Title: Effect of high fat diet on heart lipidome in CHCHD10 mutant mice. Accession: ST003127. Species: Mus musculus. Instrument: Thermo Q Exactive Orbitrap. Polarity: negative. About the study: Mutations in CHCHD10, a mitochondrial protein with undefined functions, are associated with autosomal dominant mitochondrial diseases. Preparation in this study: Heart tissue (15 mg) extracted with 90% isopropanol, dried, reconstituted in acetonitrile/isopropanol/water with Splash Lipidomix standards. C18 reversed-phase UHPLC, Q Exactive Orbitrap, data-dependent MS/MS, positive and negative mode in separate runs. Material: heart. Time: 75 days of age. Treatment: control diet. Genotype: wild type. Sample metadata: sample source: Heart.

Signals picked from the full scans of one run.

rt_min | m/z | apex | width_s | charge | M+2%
0.20 | 214.880 | 5.7e4 | 10 | - | -
0.98 | 304.915 | 1.0e5 | 98 | - | -
1.80 | 628.057 | 1.3e5 | 6 | 1 | -
1.82 | 806.134 | 1.0e5 | 7 | - | -
1.82 | 339.200 | 1.0e5 | 46 | 1 | -
1.84 | 560.081 | 4.1e5 | 7 | 1 | -
1.84 | 325.015 | 2.8e5 | 6 | - | -
1.84 | 565.048 | 2.5e5 | 6 | 1 | -
1.84 | 542.070 | 2.4e5 | 5 | - | -
1.84 | 572.115 | 2.4e5 | 6 | - | -
1.84 | 430.992 | 2.3e5 | 5 | - | -
1.84 | 613.141 | 2.3e5 | 5 | 1 | -
1.84 | 311.169 | 2.1e5 | 104 | - | -
1.84 | 231.932 | 2.0e5 | 5 | - | -
1.84 | 325.185 | 1.8e5 | 104 | - | -
1.84 | 571.131 | 1.5e5 | 6 | - | -
1.84 | 611.139 | 9.4e4 | 7 | - | -
1.84 | 595.143 | 9.1e4 | 6 | - | -
1.84 | 297.153 | 8.8e4 | 21 | 1 | -
1.84 | 728.153 | 8.6e4 | 5 | - | -
1.84 | 448.964 | 8.2e4 | 6 | - | -
1.84 | 432.017 | 7.9e4 | 7 | - | -
1.84 | 498.980 | 6.9e4 | 4 | - | -
1.84 | 315.033 | 6.5e4 | 6 | - | -
1.84 | 662.102 | 6.0e4 | 5 | - | -
1.84 | 428.027 | 6.0e4 | 5 | - | -
1.86 | 362.051 | 5.7e5 | 7 | 1 | -
1.86 | 536.115 | 4.7e5 | 4 | - | -
1.86 | 533.106 | 4.1e5 | 6 | 1 | -
1.86 | 716.085 | 3.8e5 | 5 | - | -
1.86 | 323.029 | 3.6e5 | 8 | - | -
1.86 | 224.023 | 3.5e5 | 4 | - | -
1.86 | 333.059 | 3.2e5 | 5 | - | -
1.86 | 239.034 | 2.8e5 | 5 | - | -
1.86 | 308.099 | 2.4e5 | 6 | 1 | -
1.86 | 445.053 | 2.4e5 | 7 | 1 | -
1.86 | 302.055 | 2.4e5 | 5 | - | -
1.86 | 298.024 | 2.4e5 | 5 | - | -
1.86 | 369.043 | 2.4e5 | 5 | 1 | -
1.86 | 270.029 | 1.7e5 | 4 | - | -
1.86 | 253.050 | 1.4e5 | 5 | - | -
1.86 | 252.019 | 1.4e5 | 4 | - | -
1.86 | 582.192 | 1.3e5 | 6 | - | -
1.86 | 300.049 | 1.3e5 | 6 | - | -
1.86 | 553.128 | 1.2e5 | 6 | - | -
1.86 | 336.039 | 1.2e5 | 4 | - | -
1.86 | 544.075 | 1.1e5 | 4 | - | -
1.86 | 289.033 | 1.1e5 | 7 | - | -
1.86 | 732.056 | 1.0e5 | 5 | - | -
1.86 | 733.039 | 1.0e5 | 5 | - | -
1.86 | 322.045 | 9.7e4 | 6 | - | -
1.86 | 665.215 | 9.3e4 | 5 | - | -
1.86 | 230.151 | 8.3e4 | 6 | - | -
1.86 | 293.176 | 7.7e4 | 103 | - | -
1.86 | 429.064 | 7.2e4 | 4 | - | -
1.86 | 280.013 | 6.6e4 | 4 | - | -
1.86 | 1266.987 | 6.3e4 | 106 | - | -
1.86 | 633.204 | 6.0e4 | 6 | - | -
1.86 | 290.172 | 5.7e4 | 6 | - | -
1.88 | 229.012 | 3.3e5 | 20 | - | -
1.88 | 300.039 | 3.3e5 | 5 | - | -
1.88 | 259.022 | 3.0e5 | 15 | - | -
1.88 | 383.115 | 2.7e5 | 10 | - | -
1.88 | 254.034 | 2.4e5 | 5 | - | -
1.88 | 252.066 | 2.3e5 | 5 | - | -
1.88 | 337.078 | 2.0e5 | 5 | - | -
1.88 | 324.093 | 2.0e5 | 12 | - | -
1.88 | 225.099 | 1.8e5 | 5 | - | -
1.88 | 437.009 | 1.7e5 | 11 | - | -
1.88 | 236.024 | 1.5e5 | 5 | - | -
1.88 | 307.115 | 1.3e5 | 6 | - | -
1.88 | 274.177 | 1.3e5 | 5 | - | -
1.88 | 243.028 | 1.1e5 | 7 | - | -
1.88 | 755.023 | 1.0e5 | 4 | - | -
1.88 | 423.102 | 6.8e4 | 5 | - | -
1.88 | 445.017 | 6.3e4 | 7 | - | -
1.88 | 299.073 | 6.1e4 | 5 | - | -
1.90 | 414.044 | 4.6e5 | 7 | - | -
1.90 | 452.984 | 3.9e5 | 6 | - | -
1.90 | 302.101 | 1.2e5 | 5 | - | -
1.90 | 340.989 | 1.1e5 | 5 | - | -
1.90 | 482.031 | 6.5e4 | 5 | - | -
1.92 | 430.018 | 4.2e5 | 7 | - | -
1.92 | 258.062 | 3.2e5 | 6 | - | -
1.92 | 468.957 | 2.7e5 | 9 | - | -
1.92 | 264.935 | 2.4e5 | 9 | - | -
1.92 | 206.103 | 1.9e5 | 10 | - | -
1.92 | 458.929 | 1.6e5 | 6 | - | -
1.92 | 373.972 | 1.2e5 | 10 | - | -
1.92 | 413.084 | 9.1e4 | 5 | - | -
1.92 | 344.033 | 9.0e4 | 12 | - | -
1.92 | 429.126 | 8.6e4 | 5 | - | -
1.92 | 387.115 | 7.0e4 | 10 | - | -
1.94 | 313.113 | 5.2e5 | 5 | - | -
1.94 | 217.035 | 3.3e5 | 7 | - | -
1.94 | 442.955 | 2.0e5 | 5 | - | -
1.94 | 419.989 | 1.9e5 | 5 | - | -
1.94 | 203.021 | 1.8e5 | 5 | - | -
1.94 | 364.870 | 1.7e5 | 5 | - | -
1.94 | 365.973 | 1.7e5 | 7 | - | -
1.94 | 341.085 | 1.7e5 | 6 | - | -
1.94 | 343.125 | 1.6e5 | 6 | - | -
1.94 | 420.973 | 1.4e5 | 5 | - | -
1.94 | 382.075 | 1.3e5 | 6 | - | -
1.94 | 297.011 | 9.9e4 | 5 | - | -
1.94 | 272.087 | 8.1e4 | 4 | - | -
1.96 | 229.023 | 6.3e5 | 9 | - | -
1.96 | 344.937 | 5.8e5 | 7 | - | -
1.96 | 352.122 | 5.1e5 | 5 | - | -
1.96 | 298.113 | 5.0e5 | 7 | - | -
1.96 | 359.918 | 3.5e5 | 7 | - | -
1.96 | 283.114 | 3.3e5 | 7 | - | -
1.96 | 366.965 | 3.2e5 | 5 | - | -
1.96 | 375.892 | 3.2e5 | 7 | - | -
1.96 | 350.992 | 3.1e5 | 6 | - | -
1.96 | 265.048 | 3.0e5 | 5 | - | -
1.96 | 218.994 | 2.9e5 | 7 | - | -
1.96 | 286.060 | 2.6e5 | 10 | - | -
1.96 | 428.898 | 2.6e5 | 5 | - | -
1.96 | 361.020 | 2.5e5 | 7 | - | -
1.96 | 522.888 | 2.5e5 | 7 | - | -
1.96 | 506.914 | 2.4e5 | 6 | - | -
1.96 | 281.022 | 2.3e5 | 3 | - | -
1.96 | 460.956 | 2.3e5 | 7 | - | -
1.96 | 267.963 | 2.3e5 | 8 | - | -
1.96 | 404.930 | 2.2e5 | 6 | - | -
1.96 | 343.944 | 2.2e5 | 6 | - | -
1.96 | 531.993 | 2.1e5 | 9 | - | -
1.96 | 284.041 | 2.1e5 | 6 | - | -
1.96 | 349.889 | 2.1e5 | 7 | - | -
1.96 | 547.967 | 2.0e5 | 6 | - | -
1.96 | 365.863 | 1.9e5 | 9 | - | -
1.96 | 420.905 | 1.9e5 | 5 | - | -
1.96 | 315.025 | 1.8e5 | 9 | - | -
1.96 | 214.033 | 1.8e5 | 8 | - | -
1.96 | 377.086 | 1.8e5 | 8 | - | -
1.96 | 512.970 | 1.7e5 | 5 | - | -
1.96 | 512.860 | 1.7e5 | 5 | - | -
1.96 | 528.962 | 1.6e5 | 5 | - | -
1.96 | 329.087 | 1.6e5 | 7 | - | -
1.96 | 219.978 | 1.6e5 | 5 | - | -
1.96 | 508.017 | 1.4e5 | 5 | - | -
1.96 | 450.927 | 1.4e5 | 7 | - | -
1.96 | 459.854 | 1.4e5 | 7 | - | -
1.96 | 427.905 | 1.4e5 | 6 | - | -
1.96 | 376.020 | 1.3e5 | 8 | - | -
1.96 | 337.053 | 1.2e5 | 7 | - | -
1.96 | 265.995 | 1.1e5 | 8 | - | -
1.96 | 353.027 | 1.1e5 | 6 | - | -
1.96 | 297.985 | 1.0e5 | 6 | - | -
1.96 | 421.016 | 9.4e4 | 7 | - | -
1.96 | 490.941 | 7.4e4 | 3 | - | -
1.96 | 430.934 | 7.4e4 | 10 | - | -
1.98 | 759.917 | 6.7e5 | 6 | - | -
1.98 | 509.904 | 6.0e5 | 5 | - | -
1.98 | 525.879 | 5.3e5 | 6 | - | -
1.98 | 517.936 | 5.2e5 | 6 | - | -
1.98 | 360.911 | 5.0e5 | 6 | - | -
1.98 | 304.071 | 5.0e5 | 7 | - | -
1.98 | 354.966 | 4.9e5 | 6 | - | -
1.98 | 494.037 | 4.7e5 | 8 | - | -
1.98 | 523.991 | 4.5e5 | 5 | - | -
1.98 | 419.021 | 4.5e5 | 7 | - | -
1.98 | 493.968 | 4.5e5 | 6 | - | -
1.98 | 721.961 | 4.3e5 | 5 | - | -
1.98 | 325.125 | 4.3e5 | 6 | - | -
1.98 | 299.088 | 4.2e5 | 7 | - | -
1.98 | 438.927 | 4.0e5 | 7 | - | -
1.98 | 314.088 | 3.8e5 | 7 | - | -
1.98 | 491.933 | 3.8e5 | 6 | - | -
1.98 | 513.962 | 3.7e5 | 6 | - | -
1.98 | 743.943 | 3.6e5 | 5 | - | -
1.98 | 686.853 | 3.5e5 | 5 | - | -
1.98 | 491.980 | 3.4e5 | 5 | - | -
1.98 | 295.001 | 3.3e5 | 8 | - | -
1.98 | 455.029 | 3.3e5 | 6 | - | -
1.98 | 618.976 | 3.3e5 | 6 | - | -
1.98 | 444.982 | 3.2e5 | 7 | - | -
1.98 | 466.124 | 3.2e5 | 7 | - | -
1.98 | 362.908 | 3.1e5 | 6 | - | -
1.98 | 539.966 | 3.1e5 | 5 | - | -
1.98 | 565.045 | 3.0e5 | 6 | - | -
1.98 | 203.995 | 2.9e5 | 6 | - | -
1.98 | 493.053 | 2.7e5 | 7 | - | -
1.98 | 509.943 | 2.6e5 | 5 | - | -
1.98 | 422.912 | 2.6e5 | 7 | - | -
1.98 | 406.937 | 2.6e5 | 7 | - | -
1.98 | 501.963 | 2.5e5 | 6 | - | -
1.98 | 761.914 | 2.5e5 | 5 | - | -
1.98 | 279.027 | 2.5e5 | 7 | - | -
1.98 | 346.934 | 2.5e5 | 5 | - | -
1.98 | 672.876 | 2.4e5 | 5 | - | -
1.98 | 529.936 | 2.4e5 | 6 | - | -
1.98 | 217.030 | 2.4e5 | 8 | - | -
1.98 | 654.905 | 2.4e5 | 6 | - | -
1.98 | 446.085 | 2.3e5 | 3 | - | -
1.98 | 582.968 | 2.3e5 | 5 | - | -
1.98 | 224.959 | 2.3e5 | 6 | - | -
1.98 | 672.982 | 2.2e5 | 7 | - | -
1.98 | 601.898 | 2.2e5 | 7 | - | -
